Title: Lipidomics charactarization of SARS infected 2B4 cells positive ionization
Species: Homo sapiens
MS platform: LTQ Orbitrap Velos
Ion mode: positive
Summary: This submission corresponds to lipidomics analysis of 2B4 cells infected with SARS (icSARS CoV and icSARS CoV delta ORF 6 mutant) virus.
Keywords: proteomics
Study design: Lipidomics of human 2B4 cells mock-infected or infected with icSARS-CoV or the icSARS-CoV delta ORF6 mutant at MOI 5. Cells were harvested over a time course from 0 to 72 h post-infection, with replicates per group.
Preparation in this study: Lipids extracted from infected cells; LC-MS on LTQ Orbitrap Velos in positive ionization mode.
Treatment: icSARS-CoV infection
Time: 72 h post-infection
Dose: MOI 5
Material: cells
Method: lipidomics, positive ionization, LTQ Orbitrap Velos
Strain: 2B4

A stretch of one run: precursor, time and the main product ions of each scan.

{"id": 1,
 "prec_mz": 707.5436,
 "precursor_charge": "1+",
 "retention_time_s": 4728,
 "mz_values": [184.046, 185.041, 185.990, 506.812, 561.609, 566.662, 580.511, 581.457, 592.426, 606.508, 648.314, 661.497, 663.560, 671.699, 672.997, 689.740, 690.681],
 "intensity_values": [100, 17, 3, 4, 2, 9, 2, 12, 6, 4, 2, 3, 3, 3, 3, 7, 3]}

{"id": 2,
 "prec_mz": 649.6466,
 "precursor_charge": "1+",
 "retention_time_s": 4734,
 "mz_values": [155.135, 183.183, 197.216, 211.205, 239.299, 266.181, 267.320, 309.313, 347.267, 375.454, 376.422, 500.582, 519.330, 593.440, 594.448, 619.619, 631.673, 632.716],
 "intensity_values": [25, 28, 18, 22, 21, 18, 21, 12, 13, 23, 12, 16, 15, 22, 17, 13, 100, 55]}

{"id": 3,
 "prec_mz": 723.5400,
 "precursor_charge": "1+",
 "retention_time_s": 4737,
 "mz_values": [249.255, 298.750, 357.352, 359.326, 364.344, 365.379, 497.596, 519.563, 577.737, 584.183, 596.551, 599.611, 608.497, 625.601, 663.613, 664.604, 705.604, 706.543],
 "intensity_values": [3, 4, 3, 5, 6, 4, 3, 3, 5, 3, 3, 100, 8, 6, 4, 19, 7, 17]}

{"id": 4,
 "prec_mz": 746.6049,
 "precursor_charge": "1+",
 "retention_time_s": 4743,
 "mz_values": [184.000, 184.873, 604.750, 605.660, 606.726, 703.590, 704.455, 729.134],
 "intensity_values": [100, 4, 3, 86, 2, 13, 2, 2]}

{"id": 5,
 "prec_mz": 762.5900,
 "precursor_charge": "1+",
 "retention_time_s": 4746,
 "mz_values": [184.023, 185.007, 186.009, 378.130, 385.266, 505.550, 506.404, 577.568, 621.428, 744.713, 745.811],
 "intensity_values": [100, 22, 9, 2, 3, 2, 2, 11, 2, 5, 2]}

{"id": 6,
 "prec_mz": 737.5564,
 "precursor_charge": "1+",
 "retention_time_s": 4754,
 "mz_values": [191.225, 263.211, 378.272, 473.333, 475.570, 520.383, 564.774, 591.722, 601.754, 611.422, 613.626, 622.592, 647.430, 663.551, 664.570, 680.159, 719.674, 720.704],
 "intensity_values": [6, 100, 6, 5, 10, 6, 8, 19, 17, 8, 8, 7, 6, 34, 21, 8, 28, 6]}

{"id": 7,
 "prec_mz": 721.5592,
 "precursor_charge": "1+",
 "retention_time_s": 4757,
 "mz_values": [184.099, 185.014, 450.294, 469.264, 580.529, 581.518, 592.448, 595.476, 596.472, 597.588, 605.601, 606.509, 661.544, 678.467, 703.921, 704.536, 705.750, 709.567],
 "intensity_values": [100, 15, 3, 7, 9, 3, 5, 41, 4, 15, 3, 44, 17, 3, 8, 15, 6, 3]}

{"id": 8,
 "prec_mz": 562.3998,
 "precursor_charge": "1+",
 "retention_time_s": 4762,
 "mz_values": [172.115, 261.214, 263.263, 288.238, 289.272, 355.179, 466.253, 487.440, 500.527, 502.140, 503.411, 517.681, 520.508, 526.543, 544.549, 545.480, 546.325, 554.136],
 "intensity_values": [14, 18, 12, 13, 18, 14, 14, 23, 29, 35, 12, 14, 11, 27, 100, 69, 11, 35]}

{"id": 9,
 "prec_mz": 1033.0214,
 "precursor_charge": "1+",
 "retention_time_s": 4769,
 "mz_values": [283.242, 454.281, 507.423, 661.786, 723.352, 773.827, 884.866, 931.696, 947.992, 948.717, 973.454, 988.544, 997.810, 1003.081, 1003.822, 1015.193, 1016.261, 1019.486],
 "intensity_values": [23, 35, 18, 51, 30, 21, 24, 22, 34, 49, 50, 51, 38, 26, 24, 100, 48, 19]}

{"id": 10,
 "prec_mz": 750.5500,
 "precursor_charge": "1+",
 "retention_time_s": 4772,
 "mz_values": [184.053, 185.125, 359.417, 361.358, 364.290, 365.351, 366.339, 387.397, 390.283, 391.780, 392.410, 507.527, 510.384, 609.634, 626.641, 707.763, 732.658, 733.606],
 "intensity_values": [5, 2, 12, 13, 100, 4, 4, 45, 50, 5, 31, 3, 3, 19, 5, 10, 42, 7]}

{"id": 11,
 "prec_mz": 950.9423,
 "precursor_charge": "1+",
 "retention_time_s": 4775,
 "mz_values": [549.630, 552.859, 565.732, 579.610, 605.699, 607.781, 649.807, 668.762, 677.731, 691.683, 708.758, 799.682, 814.681, 837.461, 865.727, 868.673, 932.767, 933.608],
 "intensity_values": [26, 54, 40, 34, 82, 55, 48, 30, 61, 37, 45, 26, 79, 59, 74, 38, 96, 100]}

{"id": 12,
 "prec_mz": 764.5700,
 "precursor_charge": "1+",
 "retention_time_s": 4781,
 "mz_values": [184.077, 185.137, 186.127, 378.366, 387.386, 400.345, 463.374, 493.396, 521.470, 533.526, 579.688, 623.652, 640.766, 663.542, 705.684, 718.824, 746.903, 764.570],
 "intensity_values": [46, 5, 12, 41, 12, 6, 6, 25, 11, 6, 12, 100, 6, 6, 17, 6, 19, 27]}

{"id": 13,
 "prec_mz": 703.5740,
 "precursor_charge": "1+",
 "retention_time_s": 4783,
 "mz_values": [184.007, 339.280, 340.328, 364.312, 365.330, 605.603, 685.615, 686.603, 695.309],
 "intensity_values": [100, 4, 7, 22, 19, 5, 16, 3, 2]}

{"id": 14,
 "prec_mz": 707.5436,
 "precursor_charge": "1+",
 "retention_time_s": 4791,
 "mz_values": [184.036, 184.988, 263.100, 266.289, 367.342, 436.478, 451.371, 561.472, 566.733, 580.792, 583.562, 592.553, 609.759, 651.448, 662.443, 663.687, 689.720],
 "intensity_values": [100, 29, 2, 2, 2, 2, 3, 4, 5, 6, 5, 13, 8, 2, 3, 2, 10]}

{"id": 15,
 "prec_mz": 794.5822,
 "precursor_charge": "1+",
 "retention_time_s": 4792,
 "mz_values": [184.006, 264.151, 457.361, 459.296, 495.478, 509.573, 521.534, 523.477, 535.427, 537.678, 549.540, 551.535, 614.712, 653.559, 735.547, 776.016, 776.724, 777.663],
 "intensity_values": [76, 6, 5, 7, 15, 9, 28, 67, 11, 10, 25, 10, 14, 97, 100, 6, 7, 23]}

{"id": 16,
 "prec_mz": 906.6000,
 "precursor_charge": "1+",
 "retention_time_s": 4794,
 "mz_values": [184.059, 283.101, 340.903, 577.652, 603.637, 605.583, 606.629, 607.828, 632.793, 633.675, 646.618, 730.746, 747.488, 770.616, 775.797, 821.651, 863.031, 889.818],
 "intensity_values": [10, 12, 8, 17, 8, 66, 9, 26, 11, 43, 10, 9, 18, 11, 10, 100, 9, 70]}

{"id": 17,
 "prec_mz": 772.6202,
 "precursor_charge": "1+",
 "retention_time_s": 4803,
 "mz_values": [184.046, 185.000, 194.949, 433.438, 434.319, 459.419, 460.324, 504.451, 578.552, 589.601, 599.628, 600.565, 631.641, 713.624, 729.612, 730.571, 754.648, 755.736],
 "intensity_values": [100, 4, 6, 4, 5, 6, 5, 3, 8, 2, 2, 13, 43, 3, 23, 5, 6, 3]}

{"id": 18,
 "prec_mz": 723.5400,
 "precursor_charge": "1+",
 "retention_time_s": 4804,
 "mz_values": [249.254, 270.137, 360.330, 364.268, 365.318, 577.582, 597.335, 599.530, 600.520, 603.554, 608.609, 625.748, 635.308, 660.452, 680.696, 681.582, 705.714, 706.584],
 "intensity_values": [5, 7, 4, 6, 5, 7, 7, 100, 3, 3, 4, 6, 3, 4, 3, 3, 13, 18]}

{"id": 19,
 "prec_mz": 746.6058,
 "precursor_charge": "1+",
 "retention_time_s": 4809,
 "mz_values": [184.031, 604.878, 605.600, 703.582, 728.682, 729.674],
 "intensity_values": [100, 3, 87, 12, 2, 2]}

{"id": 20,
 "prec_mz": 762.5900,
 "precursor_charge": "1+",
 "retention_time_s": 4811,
 "mz_values": [184.022, 184.998, 186.085, 378.288, 385.347, 505.483, 577.617, 621.519, 719.473],
 "intensity_values": [100, 24, 9, 5, 5, 2, 25, 4, 3]}

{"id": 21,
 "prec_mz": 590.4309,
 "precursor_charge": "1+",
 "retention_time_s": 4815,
 "mz_values": [291.337, 308.204, 309.248, 317.276, 379.319, 447.216, 477.269, 516.699, 530.176, 531.461, 555.421, 572.609, 573.420, 574.424, 582.621],
 "intensity_values": [5, 5, 3, 2, 2, 4, 3, 3, 9, 3, 2, 20, 100, 5, 2]}

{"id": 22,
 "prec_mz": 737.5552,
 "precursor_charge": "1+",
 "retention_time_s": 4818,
 "mz_values": [184.095, 263.187, 455.368, 475.410, 499.332, 519.194, 527.696, 583.490, 591.656, 597.367, 601.584, 613.619, 639.744, 657.781, 663.603, 702.695, 719.738, 720.684],
 "intensity_values": [12, 100, 7, 23, 7, 19, 17, 11, 13, 9, 11, 27, 10, 10, 37, 7, 16, 10]}

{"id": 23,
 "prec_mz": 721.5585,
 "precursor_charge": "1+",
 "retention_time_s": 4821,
 "mz_values": [181.991, 184.053, 185.057, 469.326, 580.622, 595.400, 597.595, 606.494, 615.543, 631.387, 650.634, 661.579, 673.377, 686.694, 693.734, 703.634, 704.555, 705.411],
 "intensity_values": [2, 100, 7, 5, 3, 29, 6, 41, 3, 2, 2, 35, 2, 3, 2, 10, 18, 2]}

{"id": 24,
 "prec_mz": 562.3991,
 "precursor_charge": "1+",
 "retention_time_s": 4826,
 "mz_values": [150.165, 154.043, 256.756, 311.363, 313.236, 322.364, 401.295, 405.118, 428.938, 440.168, 492.338, 499.669, 501.748, 518.582, 540.485, 544.561, 545.575, 554.080],
 "intensity_values": [13, 16, 8, 9, 10, 11, 9, 12, 14, 8, 14, 9, 11, 9, 22, 100, 73, 25]}

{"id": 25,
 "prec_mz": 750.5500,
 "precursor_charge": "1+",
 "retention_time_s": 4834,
 "mz_values": [184.091, 185.051, 266.332, 359.277, 361.323, 364.240, 365.223, 386.413, 387.293, 390.252, 392.290, 507.588, 609.546, 626.622, 707.696, 732.638, 733.819, 750.561],
 "intensity_values": [9, 3, 3, 4, 15, 100, 6, 4, 41, 50, 22, 4, 20, 10, 10, 39, 3, 3]}

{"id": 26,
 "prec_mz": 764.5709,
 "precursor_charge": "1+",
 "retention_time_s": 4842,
 "mz_values": [184.088, 283.266, 378.391, 385.428, 387.339, 465.440, 507.582, 521.493, 575.992, 579.560, 609.613, 620.255, 623.635, 663.482, 705.600, 721.603, 746.741, 747.534],
 "intensity_values": [44, 7, 33, 8, 8, 7, 9, 8, 7, 18, 9, 9, 100, 11, 32, 10, 12, 8]}

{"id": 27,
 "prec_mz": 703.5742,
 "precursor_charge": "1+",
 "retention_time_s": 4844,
 "mz_values": [184.023, 339.301, 340.268, 364.265, 365.269, 605.533, 685.599, 686.643, 695.323],
 "intensity_values": [100, 5, 7, 23, 20, 3, 18, 2, 4]}

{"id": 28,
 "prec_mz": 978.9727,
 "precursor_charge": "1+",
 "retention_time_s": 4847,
 "mz_values": [283.354, 327.190, 353.359, 503.390, 611.858, 640.494, 649.696, 650.757, 663.837, 667.099, 691.732, 697.592, 705.823, 723.797, 792.057, 796.598, 843.519, 961.914],
 "intensity_values": [34, 29, 32, 28, 28, 23, 42, 64, 70, 43, 48, 39, 49, 54, 27, 38, 31, 100]}

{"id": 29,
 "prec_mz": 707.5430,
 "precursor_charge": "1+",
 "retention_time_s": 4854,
 "mz_values": [184.016, 185.057, 186.073, 226.162, 409.384, 451.410, 557.358, 561.647, 566.618, 580.633, 581.388, 592.495, 595.066, 647.550, 663.371, 688.808, 689.696, 690.762],
 "intensity_values": [100, 22, 2, 2, 2, 3, 2, 4, 7, 3, 3, 7, 3, 5, 2, 3, 13, 5]}

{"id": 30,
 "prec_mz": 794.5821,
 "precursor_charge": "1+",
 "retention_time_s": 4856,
 "mz_values": [184.059, 264.310, 437.317, 457.360, 459.319, 495.531, 521.468, 523.553, 535.647, 549.541, 551.607, 614.792, 653.620, 735.585, 751.505, 776.335, 777.042, 777.716],
 "intensity_values": [94, 9, 7, 16, 12, 17, 32, 64, 8, 36, 12, 11, 100, 90, 6, 10, 6, 10]}
